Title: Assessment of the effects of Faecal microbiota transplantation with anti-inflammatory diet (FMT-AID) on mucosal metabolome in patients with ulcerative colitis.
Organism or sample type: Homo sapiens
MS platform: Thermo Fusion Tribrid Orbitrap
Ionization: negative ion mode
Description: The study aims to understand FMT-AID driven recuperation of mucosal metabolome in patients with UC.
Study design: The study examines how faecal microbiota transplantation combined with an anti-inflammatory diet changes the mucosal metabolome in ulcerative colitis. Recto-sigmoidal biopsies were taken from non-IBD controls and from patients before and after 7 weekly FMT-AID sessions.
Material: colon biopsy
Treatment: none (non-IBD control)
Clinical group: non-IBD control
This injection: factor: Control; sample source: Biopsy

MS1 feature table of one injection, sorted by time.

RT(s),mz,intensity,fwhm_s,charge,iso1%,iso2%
5,181.0717,1.1e5,26,-,-,-
6,207.8368,1.4e5,30,-,-,-
6,255.8223,1.0e5,28,-,-,-
6,257.8194,9.7e4,28,-,-,-
6,94.9250,1.5e4,21,-,-,-
8,205.8397,1.3e5,30,-,-,-
15,130.0872,3.5e4,23,-,-,-
15,153.0192,1.4e4,21,-,-,-
20,105.0192,7.2e4,23,-,-,-
20,316.9482,6.0e4,24,-,-,-
20,306.9195,1.6e4,21,-,-,-
20,254.9266,1.4e4,21,-,-,-
20,100.0039,1.4e4,19,-,-,-
20,254.9171,1.4e4,21,-,-,-
24,126.9049,4.3e4,26,-,-,-
25,157.0869,1.5e4,21,-,-,-
27,217.8656,2.8e5,28,-,-,-
27,178.9778,1.7e5,12,-,-,-
27,206.9729,1.1e5,12,-,-,-
27,125.8731,7.8e4,30,-,-,-
27,209.8338,3.9e4,28,-,-,-
27,213.8732,2.3e4,12,-,-,-
27,152.9785,1.6e4,8,-,-,-
29,264.9280,2.5e5,5,-,-,-
29,173.9263,2.2e5,7,-,-,-
29,150.9470,1.9e5,7,-,-,-
29,164.9273,1.6e5,8,-,-,-
29,100.9336,1.4e5,7,-,-,-
29,144.9235,1.4e5,7,-,-,-
29,132.9234,8.7e4,7,-,-,-
29,170.8333,8.7e4,9,-,-,-
29,191.9463,8.5e4,14,-,-,-
29,216.9374,8.4e4,7,-,-,-
29,134.8947,7.9e4,5,-,-,-
29,168.8363,7.1e4,9,-,-,-
29,116.9210,6.1e4,7,-,-,-
29,158.9820,5.5e4,7,-,-,-
29,166.9243,4.8e4,8,-,-,-
29,365.8849,4.7e4,8,-,-,-
31,146.9612,2.1e5,8,-,-,-
31,454.9280,1.5e5,5,-,-,-
31,102.9888,1.5e5,7,-,-,-
31,178.9491,9.5e4,8,-,-,-
31,204.9669,7.9e4,7,-,-,-
31,86.9938,6.4e4,7,-,-,-
31,409.9354,5.4e4,10,-,-,-
34,142.9962,1.3e5,7,-,-,-
34,173.0069,5.1e4,12,-,-,-
36,222.0501,3.1e5,7,-,-,-
36,158.9706,2.4e4,8,-,-,-
37,325.0541,1.8e5,5,-,-,-
37,309.0799,8.0e4,7,-,-,-
37,145.0981,6.9e4,7,-,-,-
39,255.0726,2.8e5,5,-,-,-
39,205.0833,2.0e5,5,-,-,-
39,251.0884,1.6e5,7,-,-,-
41,114.0197,2.4e5,10,-,-,-
41,119.0344,2.0e5,7,-,-,-
41,189.0518,2.0e5,7,-,-,-
41,237.0917,1.5e5,7,-,-,-
41,219.0623,1.1e5,7,-,-,-
43,147.0426,3.2e5,7,-,-,-
43,168.0279,3.0e5,7,-,-,-
43,188.0228,2.7e5,7,-,-,-
43,378.0922,2.6e5,5,-,-,-
43,113.0244,2.4e5,10,-,-,-
43,131.0826,2.2e5,10,-,-,-
43,230.0075,1.9e5,5,-,-,-
43,132.0325,1.8e5,8,-,-,-
43,132.0270,1.4e5,8,-,-,-
43,217.0294,1.3e5,7,-,-,-
43,175.0725,1.3e5,7,-,-,-
43,173.4676,9.8e4,8,-,-,-
44,361.0770,2.9e5,7,-,-,-
44,276.0548,2.9e5,7,-,-,-
44,299.0981,2.8e5,10,-,-,-
44,157.0158,2.7e5,8,-,-,-
44,201.0230,2.6e5,7,-,-,-
44,279.0393,2.2e5,8,-,-,-
44,129.0208,2.0e5,7,-,-,-
44,274.0587,1.7e5,7,-,-,-
44,143.0351,1.6e5,10,-,-,-
44,202.0250,1.4e5,8,-,-,-
44,161.0242,1.1e5,8,-,-,-
44,149.0299,1.1e5,7,-,-,-
44,292.0323,1.0e5,8,-,-,-
44,160.0278,9.1e4,8,-,-,-
44,246.0322,8.8e4,7,-,-,-
44,293.0287,5.9e4,8,-,-,-
46,487.1795,3.0e5,7,-,-,-
46,262.0595,2.6e5,7,-,-,-
46,145.0317,2.6e5,7,-,-,-
46,202.0386,2.5e5,7,-,-,-
46,233.0781,2.3e5,8,-,-,-
46,345.0980,2.2e5,7,-,-,-
46,529.1594,2.0e5,7,-,-,-
46,131.0351,1.5e5,12,-,-,-
46,221.0668,1.4e5,7,-,-,-
46,175.0420,1.2e5,7,-,-,-
46,89.0051,9.5e4,7,-,-,-
48,319.0806,3.0e5,8,-,-,-
48,222.0985,3.0e5,5,-,-,-
48,101.0244,2.4e5,15,-,-,-
48,261.0733,2.2e5,7,-,-,-
48,290.1000,2.2e5,8,-,-,-
48,149.0455,2.1e5,12,-,-,-
48,249.0404,1.8e5,8,-,-,-
48,161.0264,1.8e5,8,-,-,-
48,117.0001,1.7e5,10,-,-,-
48,228.0394,1.1e5,7,-,-,-
48,337.0569,1.0e5,7,-,-,-
48,163.0056,1.0e5,10,-,-,-
48,179.0159,6.3e4,8,-,-,-
49,285.0195,3.0e5,9,-,-,-
49,280.0363,3.0e5,9,-,-,-
49,354.0733,2.2e5,5,-,-,-
49,763.1942,2.1e5,7,-,-,-
49,217.0165,1.8e5,9,-,-,-
49,161.0627,1.7e5,11,-,-,-
49,266.0053,1.3e5,5,-,-,-
49,248.0438,1.2e5,10,-,-,-
49,447.0726,1.1e5,7,-,-,-
49,247.0577,9.0e4,9,-,-,-
49,284.0229,7.8e4,5,-,-,-
49,533.1373,7.1e4,7,-,-,-
49,250.0215,7.0e4,7,-,-,-
51,164.9571,3.0e5,7,-,-,-
51,87.0086,3.0e5,261,-,-,-
51,256.0600,3.0e5,9,-,-,-
51,699.1178,2.8e5,7,-,-,-
51,173.0401,2.7e5,9,-,-,-
51,537.0643,2.6e5,7,-,-,-
51,372.0824,2.2e5,7,-,-,-
51,221.9846,2.0e5,9,-,-,-
51,105.0193,2.0e5,9,-,-,-
51,258.0391,1.5e5,23,-,-,-
51,258.0757,1.4e5,12,-,-,-
51,139.9803,1.1e5,9,-,-,-
51,334.0955,1.0e5,14,-,-,-
51,122.9661,9.9e4,11,-,-,-
51,159.9392,9.9e4,15,-,-,-
51,323.0417,8.9e4,7,-,-,-
51,312.0262,8.3e4,11,-,-,-
51,134.0472,8.3e4,9,-,-,-
51,258.0570,8.0e4,7,-,-,-
51,384.0382,6.8e4,9,-,-,-
51,145.0143,6.5e4,14,-,-,-
51,241.8925,6.1e4,7,-,-,-
51,224.9981,5.6e4,9,-,-,-
51,400.0427,4.6e4,11,-,-,-
51,606.0750,4.2e4,18,-,-,-
51,83.0138,3.7e4,9,-,-,-
53,217.0302,2.6e5,7,-,-,-
53,139.9976,2.1e5,7,-,-,-
53,379.0836,1.6e5,7,-,-,-
53,304.0347,1.3e5,12,-,-,-
53,541.1366,1.3e5,9,-,-,-
53,254.0160,1.1e5,7,-,-,-
53,220.9433,9.3e4,14,-,-,-
53,291.0129,8.6e4,9,-,-,-
53,163.0249,7.9e4,21,-,-,-
53,85.0294,7.8e4,20,-,-,-
53,378.0137,6.3e4,9,-,-,-
53,308.1084,3.9e4,9,-,-,-
55,99.0088,1.8e5,18,-,-,-
55,111.0088,1.7e5,18,-,-,-
55,208.9861,1.2e5,11,-,-,-
55,521.9715,1.2e5,7,-,-,-
55,303.0496,8.9e4,16,-,-,-
55,304.9649,8.2e4,16,-,-,-
55,243.0096,7.9e4,11,-,-,-
55,300.9101,7.1e4,11,-,-,-
55,421.0400,7.0e4,14,-,-,-
55,314.9940,6.4e4,14,-,-,-
55,308.1100,5.8e4,18,-,-,-
55,527.1036,5.7e4,12,-,-,-
55,576.1801,5.4e4,11,-,-,-
55,408.0251,5.2e4,20,-,-,-
55,186.8659,5.1e4,44,-,-,-
55,112.9881,4.3e4,7,-,-,-
55,475.9906,4.1e4,11,-,-,-
55,290.9459,3.7e4,30,-,-,-
55,433.9437,3.3e4,9,-,-,-
55,309.0977,2.9e4,11,-,-,-
56,401.0585,3.1e5,11,-,-,-
56,500.1272,2.9e5,16,1,18,-
56,142.9986,2.3e5,14,-,-,-
56,198.9179,2.3e5,39,-,-,-
56,391.0292,2.1e5,16,-,-,-
56,383.0479,2.0e5,11,-,-,-
56,398.8873,2.0e5,16,-,-,-
56,409.0395,1.4e5,32,-,-,-
56,223.8492,1.4e5,7,-,-,-
56,518.1378,1.3e5,16,-,-,-
56,419.0691,1.3e5,14,-,-,-
56,428.0587,1.2e5,21,-,-,-
56,221.8520,1.1e5,7,-,-,-
56,330.8801,1.1e5,16,-,-,-
56,361.0187,8.6e4,14,-,-,-
56,245.0074,8.2e4,12,-,-,-
